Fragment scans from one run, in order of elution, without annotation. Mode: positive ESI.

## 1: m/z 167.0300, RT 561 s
{"ions": [[79.0808, 4], [81.1043, 2], [95.0443, 2], [105.0645, 7], [109.1384, 2], [120.1311, 9], [121.1174, 13], [123.0648, 5], [125.1022, 4], [127.0249, 62], [128.0855, 2], [134.9573, 100], [136.0398, 2], [137.0665, 6], [139.0350, 40], [149.0733, 28], [150.1656, 1], [152.9199, 2]]}

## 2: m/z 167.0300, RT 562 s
{"ions": [[79.0767, 2], [81.0496, 3], [93.0996, 1], [95.1057, 1], [105.1105, 5], [111.0687, 2], [120.1290, 10], [121.1443, 12], [123.0852, 3], [125.1527, 3], [127.0229, 50], [134.9630, 100], [137.0205, 5], [139.0137, 37], [149.1020, 25], [150.0454, 1]]}

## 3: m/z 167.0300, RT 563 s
{"ions": [[105.0628, 5], [108.9967, 2], [111.1439, 2], [120.1124, 10], [123.0544, 4], [125.1463, 6], [127.0226, 56], [128.0826, 1], [133.0804, 1], [134.9600, 100], [136.0985, 2], [137.0249, 5], [138.1396, 1], [139.0268, 41], [149.0602, 25], [150.1525, 1]]}

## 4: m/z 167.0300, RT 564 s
{"ions": [[79.1008, 2], [81.0347, 3], [105.0695, 5], [107.0950, 3], [111.0453, 2], [120.0800, 10], [121.1224, 9], [123.1408, 3], [127.0185, 44], [133.0383, 1], [134.9394, 100], [137.1053, 4], [138.0972, 1], [139.0451, 35], [149.0435, 27], [150.1322, 1], [153.0213, 2]]}

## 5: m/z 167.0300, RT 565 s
{"ions": [[105.0846, 5], [107.1387, 4], [111.0654, 2], [120.1330, 10], [121.1480, 10], [123.0969, 3], [127.0492, 45], [133.0206, 1], [134.9952, 100], [136.0321, 2], [137.0552, 6], [138.1227, 1], [139.0606, 37], [149.0768, 23], [150.1347, 1], [152.9682, 1]]}

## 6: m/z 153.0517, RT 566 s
{"ions": [[57.0552, 1], [67.0993, 1], [81.1067, 4], [89.0272, 1], [93.1004, 10], [97.1011, 5], [109.1295, 7], [111.1414, 11], [120.1183, 2], [121.0334, 100], [123.1021, 4], [124.1443, 1], [125.0650, 35], [126.1501, 1], [135.0379, 69], [136.0378, 5], [139.1407, 6]]}

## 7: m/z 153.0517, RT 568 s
{"ions": [[69.0570, 1], [81.1142, 4], [83.0363, 5], [93.0627, 10], [107.0859, 12], [110.1360, 1], [111.1210, 14], [111.9945, 1], [121.0590, 100], [123.0827, 3], [125.1065, 33], [135.0951, 72], [136.0952, 6], [139.0735, 6]]}

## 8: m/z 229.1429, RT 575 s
{"ions": [[111.1454, 7], [129.1029, 34], [141.1797, 4], [145.1691, 1], [147.1114, 45], [173.0665, 2], [181.1312, 10], [183.1741, 3], [185.0965, 3], [187.1055, 2], [193.1558, 12], [197.0492, 6], [198.0835, 2], [199.0764, 2], [200.9914, 4], [211.1517, 100], [212.1084, 2], [214.2498, 2]]}

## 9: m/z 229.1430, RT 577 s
{"ions": [[101.1380, 3], [111.0971, 6], [129.1021, 34], [141.1576, 4], [147.0538, 40], [169.0019, 1], [181.0971, 11], [183.1361, 2], [185.2129, 2], [186.1884, 1], [187.1502, 2], [193.1237, 12], [197.0748, 5], [198.0284, 2], [199.0694, 2], [201.0320, 5], [211.1146, 100], [212.0140, 1]]}

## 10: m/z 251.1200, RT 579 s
{"ions": [[190.9931, 5], [204.9828, 7], [207.0006, 6], [209.0081, 3], [215.2287, 1], [218.9982, 16], [222.9961, 100], [233.1117, 11], [237.0614, 2]]}

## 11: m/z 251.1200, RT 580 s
{"ions": [[158.1709, 1], [191.0048, 5], [204.9645, 6], [206.2217, 1], [207.0563, 5], [209.0153, 4], [219.0027, 12], [221.0937, 1], [223.0458, 100], [233.1070, 12], [237.0097, 2]]}

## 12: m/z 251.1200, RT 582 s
{"ions": [[191.0370, 4], [205.0215, 5], [206.1738, 1], [207.0474, 6], [209.0743, 4], [215.2316, 1], [219.0370, 15], [223.0293, 100], [233.1622, 11], [237.1269, 1]]}

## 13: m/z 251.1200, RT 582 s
{"ions": [[191.0576, 3], [204.9998, 6], [207.0319, 5], [209.0620, 3], [219.0147, 14], [223.0502, 100], [233.1525, 11], [237.0515, 2]]}

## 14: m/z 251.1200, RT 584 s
{"ions": [[191.0261, 4], [205.0020, 6], [206.1585, 1], [207.0757, 5], [208.9987, 4], [219.0297, 13], [221.0928, 1], [223.0285, 100], [233.1454, 11], [237.0862, 2]]}

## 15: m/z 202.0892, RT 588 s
{"ions": [[76.0328, 1], [113.0843, 16], [139.1039, 8], [156.1181, 5], [185.0193, 100]]}

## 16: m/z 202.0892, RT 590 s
{"ions": [[76.0685, 1], [113.0982, 16], [139.1024, 9], [156.1070, 6], [185.0640, 100]]}

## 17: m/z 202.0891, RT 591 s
{"ions": [[98.1367, 11], [113.1001, 16], [139.0819, 9], [156.0970, 5], [185.0641, 100]]}

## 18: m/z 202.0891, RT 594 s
{"ions": [[76.0803, 1], [113.0945, 16], [139.1147, 8], [156.1607, 5], [184.1061, 2], [185.0925, 100]]}

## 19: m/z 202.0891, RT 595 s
{"ions": [[76.0795, 1], [98.1376, 10], [113.0852, 15], [139.0894, 9], [156.1206, 4], [185.0678, 100]]}

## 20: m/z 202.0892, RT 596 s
{"ions": [[76.0438, 2], [113.0685, 17], [139.0831, 8], [156.0838, 5], [185.0555, 100]]}

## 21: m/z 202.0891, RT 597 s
{"ions": [[76.0853, 1], [113.0969, 16], [139.0956, 8], [156.1193, 5], [174.1060, 1], [184.2082, 5], [185.0659, 100]]}

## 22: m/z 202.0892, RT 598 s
{"ions": [[76.0409, 1], [113.0916, 15], [139.0773, 8], [142.1838, 38], [156.1035, 5], [174.1607, 1], [184.1724, 7], [185.0492, 100]]}

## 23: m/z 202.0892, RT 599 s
{"ions": [[76.1002, 2], [113.1231, 16], [130.0833, 2], [142.1864, 47], [146.1851, 1], [156.1239, 5], [170.1960, 1], [174.1671, 1], [185.0774, 100], [185.9254, 1]]}

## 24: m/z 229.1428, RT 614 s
{"ions": [[101.1004, 3], [111.1450, 6], [129.1038, 39], [141.0824, 5], [147.0916, 38], [169.0687, 1], [173.1070, 2], [183.1133, 3], [185.1225, 2], [186.1065, 2], [187.0836, 3], [193.1924, 9], [197.1615, 9], [199.1021, 1], [201.0610, 5], [202.1447, 4], [211.1205, 100], [212.0370, 3]]}

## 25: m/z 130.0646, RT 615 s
{"ions": [[56.0493, 3], [72.1032, 3], [74.0723, 100], [86.0102, 37], [87.0243, 75], [89.1021, 1], [98.1361, 23], [99.0704, 20], [100.0501, 4], [101.0413, 4], [109.0753, 4], [110.0698, 4], [112.0840, 48], [113.0761, 16], [120.1082, 1]]}

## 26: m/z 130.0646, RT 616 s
{"ions": [[82.0615, 2], [84.0811, 100], [85.1135, 14], [87.0334, 32], [88.0645, 9], [91.1181, 2], [97.1255, 2], [98.1073, 22], [99.0768, 7], [100.0066, 3], [102.0818, 39], [117.0551, 1]]}

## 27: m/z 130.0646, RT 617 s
{"ions": [[84.0937, 100], [86.0844, 14], [87.0151, 28], [89.0732, 1], [91.1028, 3], [97.0701, 2], [98.0845, 7], [99.0835, 6], [100.0579, 3], [101.1219, 2], [102.1364, 43], [106.8999, 2], [111.1371, 1], [112.1338, 20], [113.0913, 8]]}

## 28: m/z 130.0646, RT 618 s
{"ions": [[57.0702, 3], [74.0711, 43], [84.0931, 100], [86.1004, 18], [87.0414, 31], [89.0953, 1], [94.9115, 1], [97.0832, 2], [100.0862, 2], [101.0854, 5], [103.1029, 17], [112.1322, 21], [115.1555, 1]]}

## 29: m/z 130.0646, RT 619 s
{"ions": [[60.0286, 1], [74.0811, 44], [84.0934, 100], [85.0183, 11], [86.0334, 12], [87.0387, 46], [97.0831, 4], [99.1315, 10], [101.0798, 3], [102.0881, 43], [103.0224, 8], [110.1321, 2], [112.1222, 23], [113.1527, 11]]}

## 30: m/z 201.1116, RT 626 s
{"ions": [[111.0861, 27], [113.1378, 1], [129.0569, 83], [131.1553, 2], [145.0705, 4], [147.0598, 6], [153.2015, 2], [155.0794, 4], [157.2038, 2], [158.1949, 2], [159.1188, 5], [165.0734, 4], [169.0686, 6], [171.1571, 2], [173.1287, 7], [174.0834, 2], [183.1201, 100], [184.1614, 2]]}

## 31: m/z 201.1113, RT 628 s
{"ions": [[111.0751, 28], [117.1471, 1], [119.0806, 1], [129.0648, 86], [131.1074, 2], [141.1022, 2], [144.9918, 4], [147.1093, 8], [153.1458, 1], [155.1736, 3], [157.1357, 2], [165.1060, 2], [169.0891, 5], [173.1069, 5], [174.1599, 2], [183.1476, 100], [184.2090, 2], [186.2213, 1]]}

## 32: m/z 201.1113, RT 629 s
{"ions": [[111.0612, 26], [129.0691, 84], [141.1702, 1], [145.1106, 4], [147.1004, 10], [153.1904, 1], [155.1169, 4], [155.9603, 1], [157.1543, 2], [159.1449, 4], [165.1391, 3], [169.0751, 5], [171.1470, 2], [173.1029, 7], [174.0900, 2], [183.1086, 100], [184.1192, 3]]}

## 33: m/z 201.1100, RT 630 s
{"ions": [[101.1387, 3], [111.0968, 29], [119.1618, 2], [129.0455, 84], [143.1508, 2], [145.1162, 4], [147.0636, 6], [155.1742, 3], [157.1529, 2], [159.1475, 6], [165.1551, 2], [169.1306, 5], [171.1421, 2], [173.1116, 8], [174.0239, 1], [183.0945, 100], [184.1523, 2], [186.0979, 1]]}

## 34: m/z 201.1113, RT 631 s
{"ions": [[101.0978, 4], [111.0955, 25], [129.1122, 85], [141.1310, 1], [145.1806, 5], [147.0889, 7], [155.1952, 4], [157.1262, 3], [158.1113, 1], [159.1956, 7], [165.1685, 3], [169.1245, 5], [173.1900, 9], [174.1292, 2], [183.1026, 100], [184.1948, 4]]}

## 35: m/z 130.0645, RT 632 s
{"ions": [[74.0711, 19], [84.0895, 100], [86.1076, 22], [87.0293, 24], [91.1117, 2], [97.1299, 1], [100.0253, 3], [101.1339, 3], [102.1270, 45], [112.1086, 15], [113.0807, 11]]}

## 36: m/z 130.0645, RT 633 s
{"ions": [[56.0500, 2], [84.0621, 100], [85.0674, 3], [86.0463, 12], [86.9731, 20], [98.0519, 12], [99.1056, 11], [101.1304, 3], [102.1381, 38], [103.0944, 1], [110.0275, 2], [113.1332, 5], [113.9055, 1], [115.1125, 1]]}

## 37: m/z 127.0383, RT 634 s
{"ions": [[57.0604, 2], [69.0751, 1], [71.0831, 3], [81.1033, 3], [82.0750, 1], [85.0375, 89], [95.0098, 15], [99.1152, 23], [109.0329, 100]]}

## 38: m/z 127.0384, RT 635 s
{"ions": [[82.0837, 2], [85.0162, 77], [95.0410, 15], [98.0929, 1], [99.0733, 21], [109.0444, 100], [110.1190, 2]]}

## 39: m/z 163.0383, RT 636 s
{"ions": [[105.1273, 2], [107.1189, 19], [121.0842, 6], [131.0793, 15], [133.0595, 100], [134.0071, 6], [135.0242, 27], [145.1039, 6], [149.1421, 7]]}

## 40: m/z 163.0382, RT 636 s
{"ions": [[89.0718, 5], [105.1459, 1], [107.0413, 18], [117.1204, 2], [121.0761, 6], [130.9806, 12], [131.9175, 1], [133.0546, 100], [134.0592, 7], [135.0204, 24], [145.1462, 9], [149.0336, 7]]}

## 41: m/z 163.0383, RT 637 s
{"ions": [[89.0656, 6], [105.1046, 1], [107.1004, 17], [117.1092, 1], [119.1482, 1], [121.1205, 6], [131.0372, 12], [133.0485, 100], [134.0593, 5], [135.0443, 25], [136.0698, 1], [145.0717, 7], [149.0339, 11]]}

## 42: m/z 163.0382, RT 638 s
{"ions": [[89.0547, 5], [105.1443, 2], [107.1003, 14], [118.0322, 1], [119.1614, 1], [121.1594, 8], [131.1062, 13], [133.0527, 100], [134.0515, 6], [135.0478, 23], [145.1129, 7], [149.0791, 8], [150.1881, 1]]}

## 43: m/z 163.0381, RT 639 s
{"ions": [[105.0973, 2], [107.0960, 15], [119.0974, 2], [121.1622, 8], [131.0916, 11], [133.0663, 100], [134.0746, 6], [135.0772, 28], [136.1194, 1], [142.9252, 1], [145.1272, 7], [149.1416, 6]]}

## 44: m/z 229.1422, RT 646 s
{"ions": [[111.1438, 8], [129.1029, 35], [141.1492, 3], [147.0625, 48], [155.1386, 2], [169.1197, 4], [173.1518, 2], [183.1593, 3], [185.1008, 2], [187.0826, 6], [193.0831, 12], [197.1403, 16], [199.0139, 3], [201.1712, 6], [202.2136, 3], [210.1496, 2], [211.1299, 100], [212.0526, 5]]}

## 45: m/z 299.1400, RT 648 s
{"ions": [[198.0868, 5], [211.1192, 4], [212.1546, 5], [225.1252, 4], [226.1646, 8], [238.1447, 7], [239.1650, 14], [240.1732, 17], [253.2038, 5], [254.1746, 17], [255.1883, 10], [256.1917, 6], [257.1901, 12], [271.2059, 100], [272.1808, 5], [281.1873, 9], [282.1671, 17], [284.1663, 28]]}

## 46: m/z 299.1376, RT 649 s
{"ions": [[198.1600, 5], [211.1949, 5], [212.2031, 4], [225.1987, 4], [226.2195, 8], [238.2544, 8], [239.2600, 14], [240.2549, 16], [253.2654, 5], [254.2608, 19], [255.2803, 11], [256.2523, 6], [257.2628, 12], [271.2692, 100], [272.2382, 6], [281.2608, 7], [282.2317, 18], [284.2141, 28]]}

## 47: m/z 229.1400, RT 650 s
{"ions": [[111.1171, 7], [129.0550, 33], [141.1489, 5], [147.0669, 49], [173.2114, 2], [183.1880, 3], [185.0443, 3], [186.1415, 2], [187.0688, 7], [193.1029, 13], [197.0785, 14], [199.1233, 2], [201.0031, 8], [211.1470, 100], [212.1488, 3], [213.1037, 2], [214.2354, 2], [215.1271, 3]]}

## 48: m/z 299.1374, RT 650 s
{"ions": [[198.1049, 5], [211.1600, 5], [212.1440, 5], [225.1560, 4], [226.1843, 9], [238.2123, 7], [239.2002, 12], [240.2125, 16], [253.2244, 4], [254.2047, 16], [255.2338, 11], [256.1919, 6], [257.2008, 13], [271.2332, 100], [272.3012, 9], [281.2324, 7], [282.1875, 16], [284.2205, 26]]}

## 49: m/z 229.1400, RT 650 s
{"ions": [[101.1403, 3], [111.1333, 7], [129.0737, 31], [147.0665, 34], [165.1487, 3], [169.1785, 4], [170.1746, 2], [185.1726, 2], [187.1919, 6], [193.2141, 11], [194.2034, 2], [197.0926, 18], [199.1483, 3], [201.1096, 7], [211.1912, 100], [212.1876, 4], [214.1246, 2], [215.1641, 2]]}

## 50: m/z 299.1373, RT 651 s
{"ions": [[198.1450, 6], [211.1621, 5], [212.1732, 6], [225.1915, 5], [226.1888, 10], [238.2147, 7], [239.2196, 14], [240.1953, 19], [253.2457, 4], [254.2317, 15], [255.2467, 13], [256.2382, 6], [257.2135, 14], [271.2516, 100], [272.2265, 7], [281.2574, 6], [282.2159, 16], [284.2121, 28]]}

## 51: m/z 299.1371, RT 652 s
{"ions": [[198.0929, 6], [211.1598, 5], [212.1393, 6], [225.1075, 6], [226.1567, 12], [238.1658, 7], [239.1635, 18], [240.1508, 20], [253.2007, 5], [254.1685, 15], [255.2135, 16], [256.2082, 6], [257.1938, 17], [271.2041, 100], [272.2000, 13], [281.1931, 9], [282.2147, 19], [284.1631, 28]]}

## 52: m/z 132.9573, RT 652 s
{"ions": [[87.1160, 5], [88.9975, 43], [90.1282, 1], [101.0605, 47], [105.1312, 100]]}

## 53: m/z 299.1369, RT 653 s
{"ions": [[198.1003, 6], [211.1678, 5], [212.1405, 8], [225.1116, 6], [226.1675, 11], [227.1678, 5], [238.2206, 7], [239.1828, 18], [240.1863, 22], [254.2240, 16], [255.2048, 16], [256.2132, 8], [257.2185, 17], [271.2249, 100], [272.2288, 13], [281.2144, 8], [282.2217, 15], [284.1939, 28]]}

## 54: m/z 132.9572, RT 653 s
{"ions": [[88.1053, 3], [88.9992, 41], [91.0662, 10], [101.0398, 47], [101.9960, 1], [105.0913, 100], [106.1092, 2], [115.1386, 2]]}

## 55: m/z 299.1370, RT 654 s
{"ions": [[211.1379, 6], [212.1896, 7], [225.1541, 7], [226.1646, 16], [227.1984, 6], [238.2161, 7], [239.1974, 19], [240.1953, 23], [253.2177, 6], [254.1836, 15], [255.2426, 18], [256.1887, 8], [257.2192, 19], [271.2585, 100], [272.2237, 16], [281.2492, 8], [282.2188, 15], [284.1976, 30]]}

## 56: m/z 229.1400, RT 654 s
{"ions": [[101.1245, 4], [111.1132, 7], [117.1243, 2], [141.1594, 3], [147.0316, 43], [165.1335, 2], [169.0703, 5], [170.1742, 3], [173.1825, 4], [183.1076, 3], [185.2107, 2], [187.1766, 6], [193.1590, 12], [197.0682, 11], [199.1082, 3], [201.1542, 6], [211.1646, 100], [212.2231, 6]]}

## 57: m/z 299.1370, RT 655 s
{"ions": [[198.1605, 6], [211.1628, 7], [212.1526, 7], [225.1363, 7], [226.1089, 12], [227.1463, 7], [238.1471, 6], [239.1482, 18], [240.1663, 24], [254.1678, 17], [255.2100, 17], [256.1635, 7], [257.1747, 18], [271.2098, 100], [272.2022, 13], [281.2192, 9], [282.1880, 17], [284.1725, 28]]}

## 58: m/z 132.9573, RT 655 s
{"ions": [[88.9975, 41], [90.0629, 1], [91.0917, 11], [101.0555, 39], [105.1028, 100], [106.1047, 2], [115.1329, 2]]}

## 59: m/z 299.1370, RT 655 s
{"ions": [[198.1070, 5], [212.1785, 7], [225.1285, 6], [226.1525, 14], [227.1865, 6], [238.1516, 6], [239.1823, 17], [240.2171, 23], [254.1880, 15], [255.2119, 17], [256.2303, 8], [257.2139, 16], [269.2209, 5], [271.2483, 100], [272.2357, 12], [281.2336, 8], [282.2086, 18], [284.2078, 27]]}

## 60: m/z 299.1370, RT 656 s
{"ions": [[198.1546, 7], [212.1605, 7], [225.1363, 6], [226.1492, 14], [227.1832, 6], [238.1945, 8], [239.1866, 18], [240.1911, 23], [253.1939, 7], [254.2047, 17], [255.2361, 18], [256.2028, 8], [257.2193, 20], [271.2416, 100], [272.2111, 15], [281.2290, 7], [282.1892, 19], [284.2203, 30]]}

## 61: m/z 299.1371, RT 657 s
{"ions": [[198.0826, 7], [211.1272, 6], [212.1472, 7], [225.1152, 6], [226.1465, 15], [227.1796, 5], [238.1666, 9], [239.1533, 18], [240.1641, 21], [254.2169, 15], [255.2320, 18], [256.2179, 8], [257.2154, 18], [271.2479, 100], [272.2240, 14], [281.2569, 9], [282.1761, 16], [284.1913, 29]]}

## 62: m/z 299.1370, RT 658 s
{"ions": [[198.0892, 6], [211.1300, 5], [212.1359, 7], [225.0994, 6], [226.1361, 12], [238.1677, 7], [239.1630, 17], [240.1684, 22], [253.1959, 6], [254.1834, 14], [255.2173, 16], [256.2108, 7], [257.1887, 16], [271.2397, 100], [272.2188, 13], [281.2329, 10], [282.1966, 15], [284.1877, 28]]}

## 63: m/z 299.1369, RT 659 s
{"ions": [[198.0963, 6], [211.1582, 5], [212.1806, 8], [225.1617, 8], [226.1649, 13], [227.2105, 5], [238.2324, 7], [239.2020, 16], [240.2221, 21], [254.2259, 16], [255.2343, 14], [256.2076, 7], [257.2210, 16], [271.2139, 100], [272.2252, 15], [281.2548, 9], [282.2294, 17], [284.2030, 30]]}

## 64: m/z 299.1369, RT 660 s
{"ions": [[198.0743, 5], [211.1254, 7], [212.1277, 6], [225.1386, 7], [226.1521, 12], [227.2240, 5], [238.1777, 7], [239.1689, 18], [240.1342, 22], [254.1864, 17], [255.1969, 15], [256.1649, 7], [257.2010, 16], [271.2281, 100], [272.1892, 15], [281.2042, 8], [282.1793, 17], [284.1931, 28]]}

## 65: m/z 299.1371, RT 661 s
{"ions": [[198.1733, 6], [211.1461, 5], [212.1983, 6], [225.1580, 6], [226.1784, 12], [227.1695, 5], [238.2152, 7], [239.1785, 17], [240.2079, 19], [254.2382, 15], [255.2419, 16], [256.1767, 7], [257.2240, 15], [271.2490, 100], [272.2449, 13], [281.2629, 8], [282.2330, 14], [284.2259, 27]]}

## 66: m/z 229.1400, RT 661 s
{"ions": [[111.0486, 4], [129.0488, 30], [147.0778, 42], [159.1123, 2], [169.1287, 3], [173.0463, 2], [176.1708, 3], [183.1714, 4], [185.1809, 4], [186.1324, 2], [187.1145, 5], [193.1436, 13], [194.2507, 3], [197.1576, 7], [199.0312, 3], [201.2135, 6], [211.1709, 100], [214.2233, 3]]}

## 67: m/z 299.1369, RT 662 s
{"ions": [[198.0697, 6], [211.1324, 5], [212.1417, 7], [225.1370, 6], [226.1783, 12], [227.1749, 5], [238.1704, 8], [239.1457, 18], [240.1359, 20], [254.1921, 17], [255.2011, 17], [256.1900, 7], [257.1744, 15], [271.2130, 100], [272.1885, 10], [281.2144, 9], [282.1711, 17], [284.1636, 27]]}

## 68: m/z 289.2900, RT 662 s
{"ions": [[88.1022, 27], [106.1021, 100], [107.0826, 8], [270.3322, 21], [271.3256, 7]]}

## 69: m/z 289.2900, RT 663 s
{"ions": [[88.1096, 25], [89.0993, 3], [106.1110, 100], [107.0666, 12], [271.3052, 12]]}

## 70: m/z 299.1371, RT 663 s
{"ions": [[198.0909, 6], [212.1148, 8], [225.1236, 7], [226.1433, 13], [227.1129, 5], [238.1679, 7], [239.2008, 20], [240.1860, 21], [253.1978, 6], [254.1839, 16], [255.2229, 17], [256.2170, 8], [257.1891, 16], [271.2119, 100], [272.2091, 12], [281.2327, 9], [282.1693, 17], [284.1875, 28]]}

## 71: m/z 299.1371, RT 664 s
{"ions": [[198.1198, 7], [212.1119, 7], [225.1197, 5], [226.1573, 13], [227.1415, 5], [238.1474, 7], [239.1503, 17], [240.1727, 19], [253.2009, 5], [254.1918, 14], [255.2205, 16], [256.2139, 7], [257.1854, 16], [271.2172, 100], [272.1899, 11], [281.2234, 11], [282.2024, 15], [284.1999, 25]]}

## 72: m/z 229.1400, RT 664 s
{"ions": [[83.0501, 4], [111.0529, 7], [117.1080, 2], [129.0562, 36], [147.0268, 43], [159.1508, 2], [173.1902, 3], [183.1369, 4], [185.0435, 2], [187.0887, 6], [193.0570, 13], [194.0875, 9], [197.1205, 10], [199.1135, 4], [201.1357, 5], [211.1303, 100], [212.2010, 11], [213.1406, 2]]}

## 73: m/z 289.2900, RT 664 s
{"ions": [[120.1292, 16], [159.1304, 36], [161.1373, 24], [163.0654, 38], [174.1145, 17], [189.8418, 30], [197.2271, 18], [203.0707, 50], [205.2155, 26], [218.1819, 26], [231.2179, 68], [235.2136, 18], [254.2669, 25], [257.1974, 100], [274.2323, 46], [281.3193, 19]]}

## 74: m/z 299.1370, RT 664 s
{"ions": [[198.0935, 7], [211.1295, 6], [212.1214, 9], [225.1242, 9], [226.1296, 15], [227.1726, 6], [238.1723, 8], [239.1380, 18], [240.1527, 23], [254.1963, 16], [255.2134, 19], [256.2339, 7], [257.2144, 15], [271.1994, 100], [272.1924, 12], [281.2209, 13], [282.1842, 16], [284.1953, 28]]}

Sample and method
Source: Homo sapiens
Instrument: LTQ Orbitrap Velos (Thermo Scientific)
Run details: material: maternal plasma
Data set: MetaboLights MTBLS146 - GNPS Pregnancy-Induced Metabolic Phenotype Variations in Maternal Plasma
